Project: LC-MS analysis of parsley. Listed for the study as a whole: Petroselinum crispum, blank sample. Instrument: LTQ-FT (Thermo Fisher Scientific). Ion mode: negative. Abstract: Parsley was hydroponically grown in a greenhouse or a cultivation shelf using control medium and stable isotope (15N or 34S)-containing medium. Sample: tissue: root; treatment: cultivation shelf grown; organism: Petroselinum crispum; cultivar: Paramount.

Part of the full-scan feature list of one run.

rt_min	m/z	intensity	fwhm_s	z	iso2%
57.02	557.2602	2.5e4	17	1	-
57.15	722.3068	3.0e4	13	1	7
57.19	643.2603	1.7e4	18	1	-
57.23	565.1713	3.3e4	20	1	6
57.27	724.2749	6.6e4	15	1	6
57.44	531.0813	1.7e4	27	1	-
57.53	855.2351	1.6e4	16	1	-
57.53	487.2549	1.6e4	25	1	-
57.53	579.3021	1.5e4	17	1	-
57.56	883.1928	3.0e4	18	1	8
57.56	648.2954	2.8e4	16	1	-
57.64	862.1653	1.6e4	21	1	18
57.70	710.3077	2.9e4	16	1	-
57.70	646.2800	1.5e4	14	1	-
57.70	850.2094	1.3e4	14	1	-
57.73	564.2384	2.3e4	16	1	-
57.80	722.3074	2.6e4	14	1	-
57.83	577.2868	1.4e4	17	1	-
57.83	694.2646	1.4e4	19	1	-
57.91	817.2551	1.8e4	16	1	-
57.99	596.2645	3.5e4	19	1	5
58.03	925.4797	4.9e4	14	1	15
58.03	407.1347	1.4e4	19	1	-
58.07	740.3174	2.3e4	14	1	-
58.14	580.2334	3.3e4	26	1	6
58.30	1096.3758	2.0e4	14	1	19
58.37	600.2594	4.3e4	24	1	5
58.37	622.2436	2.6e4	15	1	-
58.41	857.2504	4.9e4	15	1	12
58.41	662.3112	3.0e4	19	1	-
58.55	559.2771	6.8e4	17	1	5
58.59	594.2488	1.4e4	15	1	-
58.73	643.2602	5.8e4	19	1	7
58.73	937.3689	5.4e4	19	1	10
58.73	780.2946	1.7e4	17	1	10
58.89	722.3066	6.2e4	17	1	6
58.98	596.2644	1.8e4	17	-	-
59.02	755.3852	1.9e4	22	1	14
59.10	230.9863	1.9e4	29	1	-
59.14	294.9821	1.4e4	40	-	-
59.18	740.3179	2.3e4	14	1	-
59.21	564.2383	4.4e4	35	1	-
59.21	550.2230	3.2e4	15	1	-
59.32	622.2436	1.9e4	13	1	-
59.32	799.2456	1.3e4	16	1	-
59.40	780.3122	1.5e4	14	1	-
59.48	181.0716	1.4e4	141	-	-
59.52	646.2797	1.8e4	17	1	-
59.56	614.2748	1.4e4	27	1	-
59.60	591.3019	2.0e4	15	1	-
59.64	548.2435	7.3e4	15	1	4
59.64	737.3594	1.6e4	15	1	-
59.69	722.3068	3.4e4	30	1	-
59.69	583.2328	2.6e4	40	1	8
59.85	724.2751	1.4e4	12	1	-
59.89	925.4796	5.0e4	15	1	13
59.94	645.2760	1.6e4	18	1	-
59.94	612.2593	1.4e4	30	1	-
59.98	739.2681	2.0e4	17	1	10
59.98	799.2452	1.7e4	15	1	13
60.26	434.2181	4.7e4	10	1	-
60.30	765.3017	2.0e4	14	1	-
60.34	564.2382	7.2e4	21	1	5
60.34	405.2394	1.6e4	17	1	-
60.34	828.3161	1.4e4	19	1	-
60.38	562.2226	6.4e4	16	1	5
60.42	596.2645	3.8e4	14	1	5
60.42	660.2954	2.1e4	16	1	-
60.42	433.2343	1.3e4	19	1	-
60.58	624.2592	1.6e4	32	1	-
60.62	971.4862	2.5e4	17	1	20
60.62	794.2738	2.5e4	27	1	8
60.62	594.2487	2.2e4	29	1	-
60.66	181.0715	1.3e4	119	1	-
60.70	512.6595	2.3e4	15	-	-
60.74	770.2804	2.8e4	25	1	6
60.79	710.3431	6.4e4	15	1	6
60.83	786.3113	7.0e4	18	1	7
60.83	780.2945	3.2e4	15	1	-
61.04	573.2929	1.4e4	17	1	-
61.04	678.1824	1.4e4	17	1	16
61.16	562.2226	1.7e4	20	1	-
61.25	594.2487	2.6e4	30	1	5
61.25	645.2760	1.7e4	20	1	-
61.33	580.2332	5.3e4	18	1	4
61.38	794.2740	1.8e4	25	1	7
61.50	723.2731	1.8e4	14	1	-
61.54	710.3434	7.0e4	16	1	8
61.54	793.4376	3.3e4	14	1	11
61.54	697.2858	2.5e4	21	1	12
61.54	839.4432	1.8e4	14	1	17
61.54	739.2684	1.5e4	19	1	-
61.69	484.2011	2.7e4	22	1	-
61.69	181.0712	1.3e4	23	1	-
61.76	780.2944	4.0e4	15	1	7
61.76	668.2854	3.0e4	15	1	7
61.91	624.2593	1.7e4	17	1	-
62.10	1183.4041	4.4e4	26	-	-
62.13	1361.5429	4.1e4	10	1	-
62.13	1151.4695	2.1e4	24	-	-
62.17	272.0888	3.6e4	14	-	-
62.17	690.9034	2.3e4	12	-	-
62.17	614.1390	2.3e4	18	-	-
62.17	1125.8893	2.2e4	18	-	-
62.17	552.7259	2.1e4	12	-	-
62.17	1109.2866	1.7e4	18	-	-
62.17	1245.5132	1.5e4	8	2	-
62.17	1129.5743	1.5e4	16	-	-
62.17	1129.3668	1.3e4	20	-	-
62.20	750.2113	5.3e4	16	-	-
62.20	748.6497	4.1e4	16	-	-
62.20	1120.6263	4.0e4	18	-	-
62.20	564.2569	3.1e4	20	-	-
62.20	1127.6530	2.9e4	18	-	-
62.20	1122.3746	2.8e4	16	-	-
62.20	846.0810	2.6e4	20	-	-
62.20	1130.5365	2.6e4	16	1	-
62.20	552.7520	2.4e4	12	-	-
62.20	483.0752	2.2e4	20	-	-
62.20	1354.0222	2.1e4	22	-	-
62.20	1343.9014	2.0e4	20	-	-
62.20	368.5045	1.9e4	12	-	-
62.20	1348.9409	1.9e4	22	-	-
62.20	564.2051	1.9e4	20	1	-
62.20	751.7795	1.8e4	16	-	-
62.20	840.1518	1.8e4	16	-	-
62.20	345.4699	1.6e4	12	-	-
62.20	564.1936	1.5e4	18	-	-
62.20	566.6080	1.5e4	20	-	-
62.20	564.2699	1.5e4	20	-	-
62.20	564.3824	1.5e4	14	-	-
62.20	561.8877	1.5e4	18	-	-
62.23	519.2150	5.9e4	16	1	-
62.23	843.1057	5.7e4	18	-	-
62.23	517.7202	5.6e4	16	-	-
62.23	562.9560	5.5e4	16	-	-
62.23	614.7450	5.4e4	18	-	-
62.23	964.8372	5.1e4	20	-	-
62.23	612.6508	4.9e4	18	-	-
62.23	516.9760	4.9e4	16	-	-
62.23	562.0762	4.7e4	18	-	-
62.23	747.0947	4.4e4	16	-	-
62.23	677.0279	4.3e4	16	-	-
62.23	967.4323	4.1e4	20	-	-
62.23	112.8495	3.9e4	16	-	-
62.23	561.1993	3.8e4	18	-	-
62.23	560.3250	3.7e4	18	-	-
62.23	675.7559	3.7e4	16	-	-
62.23	673.2261	3.5e4	16	-	-
62.23	563.8388	3.5e4	16	-	-
62.23	481.1366	3.3e4	16	-	-
62.23	610.5706	3.2e4	16	-	-
62.23	690.9358	3.0e4	12	-	-
62.23	518.8405	2.9e4	16	-	-
62.23	839.1714	2.6e4	16	-	-
62.23	613.6961	2.5e4	16	-	-
62.23	479.8528	2.5e4	16	-	-
62.23	847.0769	2.5e4	20	-	-
62.23	483.7250	2.4e4	20	-	-
62.23	480.4937	2.3e4	16	-	-
62.23	615.7974	2.2e4	16	-	-
62.23	671.9685	2.2e4	16	-	-
62.23	674.4884	2.2e4	16	-	-
62.23	559.4533	2.1e4	16	-	-
62.23	966.1331	2.0e4	20	-	-
62.23	518.0931	1.9e4	18	-	-
62.23	481.7811	1.9e4	16	-	-
62.23	480.1730	1.7e4	16	-	-
62.23	562.5160	1.6e4	18	-	-
62.23	841.1335	1.5e4	18	-	-
62.23	520.3418	1.5e4	20	-	-
62.23	517.3479	1.5e4	18	-	-
62.23	480.8150	1.4e4	16	-	-
62.23	516.2341	1.3e4	20	-	-
62.23	449.9440	1.3e4	22	-	-
62.27	962.2560	4.5e4	20	-	-
62.27	1124.1287	3.9e4	16	-	-
62.27	959.6883	3.6e4	20	-	-
62.27	518.4665	3.0e4	16	-	-
62.27	564.2606	2.8e4	20	-	-
62.27	482.1040	2.5e4	16	-	-
62.27	520.7183	2.3e4	18	-	-
62.27	690.9213	2.2e4	22	-	-
62.27	552.7410	2.1e4	22	-	-
62.27	845.0862	1.9e4	20	-	-
62.27	450.5078	1.9e4	16	-	-
62.27	561.6374	1.9e4	20	-	-
62.27	564.2013	1.8e4	18	1	-
62.27	519.5899	1.7e4	20	2	-
62.27	560.7617	1.6e4	18	-	-
62.27	288.0663	1.6e4	14	-	-
62.27	564.2736	1.5e4	20	-	-
62.27	516.7285	1.3e4	16	-	-
62.27	450.2260	1.3e4	16	-	-
62.30	1129.3900	2.2e4	20	1	-
62.30	690.9507	1.9e4	14	-	-
62.30	225.9043	1.7e4	18	-	-
62.30	564.2781	1.6e4	20	-	-
62.30	1129.5586	1.6e4	18	1	46
62.30	1237.5142	1.4e4	6	-	-
62.30	368.4973	1.4e4	14	-	-
62.30	1118.8837	1.3e4	16	-	-
62.33	564.2256	7.1e4	10	-	-
62.33	272.0890	2.6e4	12	-	-
62.33	614.1547	2.0e4	22	-	-
62.33	1167.4394	1.8e4	24	-	-
62.33	1345.5475	1.6e4	12	1	-
62.37	1182.3966	2.5e4	26	-	-
62.37	1184.4080	2.2e4	26	-	-
62.37	586.2208	1.8e4	31	-	-
62.37	181.0714	1.4e4	127	-	-
62.37	1152.4714	1.3e4	26	-	-
62.53	592.2698	1.6e4	15	1	-
62.53	723.2738	1.3e4	16	1	-
62.56	678.1828	4.2e4	19	1	11
62.64	561.2915	2.1e4	16	1	-
62.67	739.2683	2.0e4	16	1	-
62.67	606.2491	1.4e4	18	1	-
62.71	578.2541	1.8e4	14	1	-
62.75	652.2905	1.8e4	17	1	-
62.83	611.2819	1.3e4	15	1	-
62.92	794.2736	3.2e4	18	1	7
63.09	626.2747	2.4e4	17	1	7
63.28	832.3803	1.5e4	17	1	-
63.32	403.2237	5.7e4	17	1	-
63.36	608.2647	2.3e4	17	1	8
63.40	660.3066	3.6e4	17	1	-
63.40	526.2117	1.8e4	32	1	-
63.44	739.2676	4.8e4	20	1	8
63.52	699.3014	1.5e4	20	1	-
63.56	723.2728	5.8e4	15	1	9
63.60	809.4324	1.4e4	18	1	14
63.60	709.3117	1.4e4	30	1	10
63.64	580.2697	2.3e4	15	1	8
63.64	607.2508	1.4e4	23	1	-
63.69	722.2595	1.5e4	18	-	-
63.73	814.3003	1.3e4	42	-	-
63.77	626.2749	1.6e4	20	1	-
64.07	403.2237	1.9e4	26	1	-
64.16	657.1969	2.9e4	25	1	10
64.24	622.2798	5.2e4	18	1	6
64.33	575.2246	1.6e4	22	1	-
64.41	568.2697	1.9e4	17	1	-
64.57	723.2732	5.1e4	14	1	8
64.76	1084.5340	5.8e4	18	1	24
64.76	991.4661	4.4e4	15	1	34
64.76	1018.4847	3.9e4	18	1	16
64.76	1023.4768	1.4e4	18	1	-
65.07	678.1825	2.2e4	26	1	13
65.32	636.2591	5.4e4	18	1	6
65.45	723.2730	1.4e4	18	1	-
65.54	562.2225	2.8e4	20	1	-
65.62	575.2246	1.4e4	28	1	-
65.66	564.2381	5.0e4	23	1	5
65.66	441.1949	5.0e4	18	1	5
65.66	485.1849	3.5e4	20	1	5
65.83	449.2292	2.2e4	18	1	-
65.92	832.3797	1.7e4	15	1	10
66.04	668.2853	4.8e4	15	1	6
66.04	181.0712	1.4e4	22	-	-
66.12	925.4798	2.4e4	15	1	13
66.12	309.0437	1.6e4	30	1	-
66.20	859.2811	7.2e4	14	1	11
66.28	551.1924	1.4e4	22	1	-
66.41	564.2380	6.6e4	48	1	5
66.45	636.2591	5.1e4	18	1	7
66.62	181.0713	1.3e4	137	-	-
66.66	714.3423	1.3e4	43	1	-
66.75	475.3175	2.7e4	15	1	-
66.75	779.4214	1.3e4	15	1	-
66.88	280.9829	2.1e4	13	-	-
66.92	689.2231	1.5e4	15	1	9
66.96	534.2278	2.0e4	15	1	-
67.08	736.2744	1.9e4	17	1	11
67.17	280.9829	5.7e4	32	1	-
67.17	344.9789	3.3e4	36	1	-
67.21	594.2487	3.2e4	21	1	7
67.21	403.2238	1.3e4	17	1	-
67.46	635.3006	1.7e4	14	1	-
67.49	1265.6134	3.5e4	14	1	26
67.49	630.2855	2.9e4	19	1	38
67.67	562.2226	6.4e4	17	1	4
67.67	1010.3315	4.4e4	17	1	10
67.67	518.2330	2.0e4	19	1	-
67.75	1105.4086	4.2e4	30	1	28
67.80	619.2802	4.3e4	15	1	5
67.84	405.2394	2.8e4	20	1	-
67.88	591.2193	1.4e4	25	1	-
67.92	607.2143	1.3e4	20	1	-
67.92	621.2296	1.3e4	15	1	7
67.97	680.2487	2.5e4	17	1	7
68.20	971.4858	3.7e4	18	1	14
68.27	661.1841	4.2e4	20	1	32
68.27	754.2502	1.3e4	20	1	11
68.31	1039.3253	1.5e4	15	1	21
68.57	575.2796	2.1e4	15	1	-
68.66	702.2820	2.3e4	18	1	-
68.91	689.2231	1.5e4	17	1	-
69.04	577.2402	4.3e4	18	1	3
69.21	895.4691	2.0e4	18	1	14
69.25	625.2074	1.6e4	18	1	-
69.50	710.2955	7.0e4	20	1	6
69.63	609.2666	1.3e4	17	1	-
69.78	652.2907	1.5e4	17	1	67
69.84	635.3008	2.1e4	13	1	-
69.87	1265.6141	4.2e4	13	1	27
69.91	630.2855	5.0e4	17	1	29
69.97	923.3144	5.1e4	18	1	12
70.07	1181.5548	7.2e4	12	1	29
70.14	1152.4187	2.1e4	27	1	-
70.17	181.0713	1.8e4	61	-	-
70.17	611.2400	1.7e4	22	-	-
70.20	548.2195	3.2e4	18	1	15
70.20	750.2115	2.6e4	22	-	-
70.20	748.6498	2.2e4	20	-	-
70.20	1343.9018	1.5e4	18	-	-
70.20	520.4674	1.4e4	22	2	-
70.20	482.1041	1.3e4	22	-	-
70.20	548.2135	1.3e4	14	1	-
70.24	962.2560	3.6e4	20	-	-
70.24	561.1992	3.0e4	20	-	-
70.24	1119.4793	2.8e4	25	1	20
70.24	272.0889	2.7e4	22	1	-
70.24	967.4329	2.6e4	18	-	-
70.24	109.6504	2.5e4	22	-	-
70.24	563.8387	2.5e4	20	-	-
70.24	747.0945	2.2e4	20	-	-
70.24	552.7451	1.9e4	16	-	-
70.24	560.7617	1.4e4	22	-	-
70.24	966.1329	1.3e4	18	-	-
70.27	1151.4159	4.0e4	29	-	-
70.27	562.9561	3.6e4	20	-	-
70.27	964.8373	3.5e4	20	-	-
70.27	548.2224	3.4e4	16	1	-
70.27	843.1055	3.3e4	20	-	-
70.27	517.7202	3.2e4	20	-	-
70.27	614.7452	3.0e4	22	-	-
70.27	612.6508	2.7e4	20	-	-
70.27	959.6883	2.6e4	20	-	-
70.27	1120.6260	2.5e4	18	-	-
70.27	1127.6532	2.3e4	16	-	-
70.27	1124.1284	2.3e4	22	-	-
70.27	673.2262	2.3e4	22	-	-
70.27	614.1602	2.2e4	14	-	-
70.27	560.3248	2.2e4	20	-	-
70.27	1122.3750	2.2e4	16	-	-
70.27	677.0282	2.0e4	20	-	-
70.27	1125.8886	1.9e4	16	-	-
70.27	675.7560	1.9e4	18	-	-
70.27	219.5061	1.8e4	14	-	-
70.27	520.7186	1.8e4	20	-	-
70.27	674.4886	1.7e4	20	-	-
70.27	483.0754	1.7e4	20	-	-
70.27	519.2151	1.7e4	22	2	-
70.27	690.9277	1.7e4	18	-	-
70.27	480.4938	1.6e4	20	-	-
70.27	846.0807	1.5e4	22	-	-
70.27	1381.8211	1.4e4	12	-	-
70.27	847.0772	1.4e4	18	-	-
70.27	481.1365	1.4e4	20	-	-
70.27	610.5705	1.4e4	18	-	-
70.27	517.9687	1.4e4	18	2	-
70.27	615.7979	1.3e4	18	-	-
70.27	517.3478	1.3e4	18	-	-
70.27	1354.0211	1.3e4	16	-	-
70.27	841.1337	1.3e4	22	-	-
70.30	288.0662	2.6e4	22	-	-
70.30	562.0763	1.8e4	18	-	-
70.30	1348.9427	1.4e4	20	-	-
70.30	518.8406	1.3e4	20	2	-
70.34	1150.4088	2.2e4	26	-	-
70.37	562.2233	3.1e4	16	1	-
70.37	1135.4503	1.9e4	25	1	-
70.48	648.1685	3.7e4	11	1	-
70.51	1195.5704	2.6e4	17	1	28
70.55	181.0716	1.4e4	28	-	-
70.87	641.2024	3.5e4	23	1	11
71.04	575.2797	2.0e4	17	1	-
71.20	501.1555	1.6e4	20	1	-
71.20	547.1610	1.4e4	17	1	-
71.37	594.2488	4.8e4	32	1	5
71.45	630.2851	1.8e4	37	1	-
71.49	775.4646	2.1e4	15	1	17
71.49	221.0932	1.4e4	12	-	-
71.57	491.2219	6.0e4	18	1	4
71.57	1063.5978	1.6e4	12	1	18
71.61	589.2950	2.9e4	18	1	5
71.61	675.3595	2.0e4	20	1	-
71.83	577.2403	1.4e4	18	1	-
71.87	449.2292	2.4e4	20	1	-
71.95	560.2432	3.0e4	20	1	4
72.04	387.2287	4.6e4	20	1	-
72.24	401.2080	1.4e4	33	1	-
72.41	952.4747	1.6e4	18	1	15
72.63	405.2393	3.3e4	20	1	4
72.79	531.2810	2.1e4	18	1	-
72.86	953.3235	1.5e4	15	1	-
72.97	721.3641	3.0e4	18	1	10
73.00	287.0480	2.0e4	23	-	-
73.06	641.2025	2.8e4	17	1	-
